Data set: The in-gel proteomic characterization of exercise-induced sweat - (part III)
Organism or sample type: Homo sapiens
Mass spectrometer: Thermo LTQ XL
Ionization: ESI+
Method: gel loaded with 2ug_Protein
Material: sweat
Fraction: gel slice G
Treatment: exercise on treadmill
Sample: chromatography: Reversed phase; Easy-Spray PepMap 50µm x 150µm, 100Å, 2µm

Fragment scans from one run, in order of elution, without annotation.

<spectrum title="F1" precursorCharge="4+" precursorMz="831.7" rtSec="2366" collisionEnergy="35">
<x>379.9 596.3 605.5 653.1 661.8 707.7 758.5 759.6 773.2 780.3 798.4 814.3 815.6 816.4 817.2 818.6 882.3 932.6 944.1 1001.9 1009.0 1045.7 1058.3 1060.7 1069.2 1108.6 1197.1 1284.0</x>
<i>13 11 15 18 12 19 37 12 44 18 27 24 15 24 16 100 16 15 17 98 13 16 46 11 15 18 13 23</i>
</spectrum>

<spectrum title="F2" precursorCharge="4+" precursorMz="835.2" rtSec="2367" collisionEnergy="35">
<x>379.9 605.6 653.1 662.1 710.7 714.7 719.6 758.5 759.4 765.3 780.3 803.0 816.8 817.6 820.1 822.2 855.1 882.2 932.7 951.1 990.8 1008.7 1009.5 1045.7 1065.3 1147.5 1203.9 1290.9</x>
<i>14 17 18 14 16 15 14 58 35 71 43 51 34 28 18 100 23 14 25 21 14 63 17 19 21 12 21 45</i>
</spectrum>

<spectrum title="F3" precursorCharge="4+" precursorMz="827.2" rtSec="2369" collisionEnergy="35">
<x>630.7 639.3 707.7 758.6 759.8 773.0 773.8 780.4 781.2 790.7 807.7 808.7 809.6 811.6 812.3 814.3 816.4 942.5 944.0 944.7 948.5 993.4 1001.7 1002.4 1021.8 1027.7 1058.2 1108.6</x>
<i>41 33 44 64 33 100 51 42 32 43 64 65 50 37 37 44 46 32 40 35 44 41 86 78 38 41 33 35</i>
</spectrum>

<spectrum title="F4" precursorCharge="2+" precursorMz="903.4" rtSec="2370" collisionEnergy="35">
<x>328.3 788.7 836.8 845.0 866.8 870.8 871.7 875.8 880.5 881.7 884.8 885.7 890.7 974.9 1041.8 1074.3 1075.0 1105.8 1111.5 1112.2 1117.2 1117.8 1166.0 1171.5 1172.3 1268.6 1478.1 1478.8</x>
<i>17 11 8 16 8 10 16 7 11 8 26 27 8 9 52 11 48 21 47 20 34 25 8 11 13 28 11 100</i>
</spectrum>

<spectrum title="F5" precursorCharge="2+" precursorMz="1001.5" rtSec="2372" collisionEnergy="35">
<x>685.3 758.5 759.6 773.3 815.5 829.9 845.6 887.4 932.6 933.6 935.5 944.5 969.2 971.2 979.4 983.1 984.0 984.9 987.1 1045.7 1046.7 1070.5 1071.7 1157.6 1187.8 1188.9 1301.0 1302.0</x>
<i>9 31 10 15 9 93 31 9 66 20 15 100 14 10 18 15 45 15 11 69 28 20 9 11 54 25 20 10</i>
</spectrum>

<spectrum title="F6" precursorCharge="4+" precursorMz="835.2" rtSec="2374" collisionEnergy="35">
<x>379.8 596.6 605.5 653.1 662.2 714.7 758.7 759.6 765.2 780.2 797.1 803.0 816.4 817.0 817.7 820.1 822.1 855.0 881.5 932.7 951.3 990.9 1008.9 1045.7 1065.4 1204.0 1282.0 1291.1</x>
<i>17 14 21 23 14 13 54 27 87 36 16 48 20 22 29 20 100 21 12 22 25 14 82 19 28 23 15 38</i>
</spectrum>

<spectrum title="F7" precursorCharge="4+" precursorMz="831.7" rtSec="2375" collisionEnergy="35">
<x>379.9 605.6 653.2 758.5 759.9 773.3 780.4 781.3 797.2 798.2 814.4 816.3 817.1 818.0 818.8 820.5 881.8 932.6 944.4 951.9 1001.9 1008.8 1009.5 1027.3 1058.4 1069.2 1108.8 1284.0</x>
<i>22 20 29 58 58 43 57 20 18 25 24 40 19 45 89 26 22 21 22 21 100 23 30 18 47 24 26 28</i>
</spectrum>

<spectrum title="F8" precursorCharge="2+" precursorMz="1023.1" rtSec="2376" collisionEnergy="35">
<x>389.3 502.5 527.5 639.2 642.5 748.5 752.5 753.5 770.6 845.2 918.6 923.3 1005.7 1178.7 1275.8 1276.8 1297.7 1386.1 1386.9 1387.9 1403.7 1404.7 1444.9 1518.9 1520.0 1544.0 1657.0 1658.0</x>
<i>7 7 4 4 6 11 14 5 16 5 9 11 5 7 100 42 5 4 11 5 12 5 5 18 8 7 10 5</i>
</spectrum>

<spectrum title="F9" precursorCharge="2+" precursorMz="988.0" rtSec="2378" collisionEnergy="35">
<x>496.3 609.4 610.4 722.4 723.5 740.5 911.5 928.2 932.8 936.7 956.4 968.1 1014.1 1039.5 1051.9 1080.2 1080.9 1113.9 1198.9 1201.5 1207.7 1208.7 1235.7 1236.8 1242.9 1243.7 1348.8 1349.8</x>
<i>8 11 9 5 8 6 6 9 38 6 7 6 8 12 6 7 11 5 5 9 6 5 100 38 23 28 40 15</i>
</spectrum>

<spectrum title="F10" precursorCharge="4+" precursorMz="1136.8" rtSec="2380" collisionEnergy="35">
<x>1079.7 1084.4 1107.8 1108.9 1113.8 1151.4 1180.4 1218.6 1241.9 1242.6 1265.6 1266.4 1313.3 1318.9 1319.6 1325.9 1353.0 1406.9 1407.7 1426.2 1427.0 1439.3 1440.0 1445.4 1476.1 1660.8 1661.6 1670.0</x>
<i>18 24 5 10 50 6 9 17 15 7 10 6 9 15 21 6 45 10 9 22 9 10 4 100 7 5 6 94</i>
</spectrum>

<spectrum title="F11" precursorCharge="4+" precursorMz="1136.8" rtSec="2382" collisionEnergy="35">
<x>1079.6 1084.2 1107.7 1108.6 1109.2 1113.7 1180.6 1218.1 1218.7 1225.3 1242.1 1265.8 1313.2 1319.2 1326.5 1347.1 1352.9 1401.1 1407.2 1426.2 1426.8 1439.1 1439.7 1445.2 1475.7 1660.8 1669.4 1670.2</x>
<i>13 24 6 9 6 53 10 9 8 7 16 23 7 31 8 10 43 5 12 24 6 7 6 100 9 7 31 63</i>
</spectrum>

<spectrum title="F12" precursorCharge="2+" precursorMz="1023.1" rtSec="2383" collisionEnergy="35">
<x>389.3 601.5 638.7 642.4 748.5 752.5 753.4 770.5 845.3 918.7 923.2 1001.6 1005.0 1127.6 1178.9 1275.8 1276.8 1297.6 1386.8 1387.9 1403.8 1405.0 1444.6 1519.0 1520.0 1543.7 1544.8 1656.7</x>
<i>7 5 6 5 12 15 6 16 6 10 12 4 7 5 7 100 34 7 12 5 13 5 6 17 9 7 5 9</i>
</spectrum>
